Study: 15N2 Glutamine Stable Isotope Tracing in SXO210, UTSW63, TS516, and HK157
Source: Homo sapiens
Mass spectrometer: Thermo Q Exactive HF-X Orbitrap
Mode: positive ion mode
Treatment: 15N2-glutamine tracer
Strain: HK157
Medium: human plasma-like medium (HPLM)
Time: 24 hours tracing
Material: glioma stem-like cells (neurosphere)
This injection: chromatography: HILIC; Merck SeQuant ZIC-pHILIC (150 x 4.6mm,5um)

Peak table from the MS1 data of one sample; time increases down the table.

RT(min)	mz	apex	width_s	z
4.46	151.096	2.6e4	25	-
4.46	231.069	2.5e4	11	-
4.46	606.367	2.2e4	23	-
4.46	149.059	2.2e4	29	-
4.46	272.091	2.1e4	11	-
4.48	178.122	1.3e5	77	-
4.49	158.173	2.3e4	39	-
4.49	292.034	2.1e4	22	-
4.51	124.112	3.9e4	11	-
4.51	114.893	3.3e4	16	-
4.51	276.983	2.9e4	5	-
4.53	176.037	7.1e4	8	-
4.55	114.073	1.1e5	5	-
4.55	148.042	7.6e4	8	-
4.55	85.028	7.1e4	11	-
4.55	125.096	3.9e4	7	-
4.55	118.065	3.9e4	9	-
4.55	252.048	3.7e4	13	-
4.55	373.097	2.5e4	28	-
4.57	94.929	2.1e5	68	-
4.57	188.127	1.6e5	8	-
4.57	226.083	1.3e5	8	-
4.57	142.122	1.2e5	7	-
4.57	248.065	3.7e4	8	-
4.57	100.039	3.1e4	32	-
4.57	270.154	3.1e4	5	-
4.57	194.153	2.2e4	11	-
4.57	628.380	2.2e4	27	-
4.57	311.133	2.1e4	34	-
4.59	153.063	2.8e5	66	1
4.59	275.109	6.2e4	8	-
4.59	235.079	4.7e4	19	-
4.59	107.085	4.1e4	13	-
4.59	232.059	3.3e4	11	-
4.59	322.076	3.3e4	25	-
4.59	73.040	2.7e4	29	-
4.59	180.101	2.4e4	23	-
4.59	335.027	2.3e4	36	-
4.59	254.222	2.1e4	37	-
4.59	253.127	2.1e4	8	-
4.61	172.119	7.8e4	9	-
4.61	306.973	5.4e4	6	-
4.61	158.030	4.5e4	5	-
4.61	154.020	3.5e4	9	-
4.61	202.216	3.2e4	35	-
4.63	344.120	7.2e4	8	-
4.63	98.919	6.7e4	172	-
4.63	169.133	4.5e4	11	-
4.63	249.106	4.2e4	5	-
4.63	186.221	4.0e4	20	-
4.63	174.003	3.7e4	6	-
4.63	188.200	3.6e4	14	-
4.63	465.142	3.2e4	25	-
4.63	77.624	2.2e4	23	-
4.63	193.094	2.1e4	9	-
4.65	224.844	7.5e4	19	-
4.67	139.050	9.0e4	4	-
4.67	224.842	6.8e4	27	-
4.67	164.091	4.7e4	12	-
4.67	277.190	3.1e4	18	-
4.67	236.072	2.8e4	18	-
4.67	212.037	2.1e4	73	-
4.69	185.164	1.0e5	39	-
4.71	78.955	3.0e5	46	-
4.71	140.037	2.0e5	8	-
4.71	212.175	1.2e5	48	-
4.71	251.053	4.4e4	102	-
4.71	212.100	2.7e4	11	-
4.71	292.034	2.7e4	49	-
4.71	129.065	2.4e4	21	-
4.71	284.050	2.4e4	6	-
4.73	139.050	2.4e5	6	-
4.73	282.052	2.3e5	8	-
4.73	121.039	1.8e5	8	-
4.73	210.079	1.6e5	11	-
4.73	208.117	7.8e4	29	-
4.73	298.026	7.4e4	11	-
4.73	276.180	3.1e4	6	-
4.73	153.138	2.9e4	33	-
4.73	302.056	2.7e4	7	-
4.73	319.053	2.4e4	42	-
4.75	266.079	1.8e5	8	1
4.75	280.168	1.3e5	8	-
4.75	248.034	5.7e4	8	-
4.75	268.132	4.0e4	6	-
4.75	232.060	3.7e4	19	-
4.75	383.003	3.3e4	7	-
4.75	367.030	3.0e4	7	-
4.75	150.026	2.9e4	22	-
4.75	483.097	2.9e4	9	-
4.75	204.044	2.6e4	68	-
4.75	311.133	2.1e4	36	-
4.77	126.066	1.1e5	9	-
4.77	222.178	3.4e4	9	-
4.77	102.108	2.1e4	61	-
4.79	186.123	9.6e4	70	-
4.79	353.115	3.9e4	9	-
4.79	178.035	2.5e4	52	-
4.79	373.097	2.4e4	41	-
4.79	209.068	2.3e4	13	-
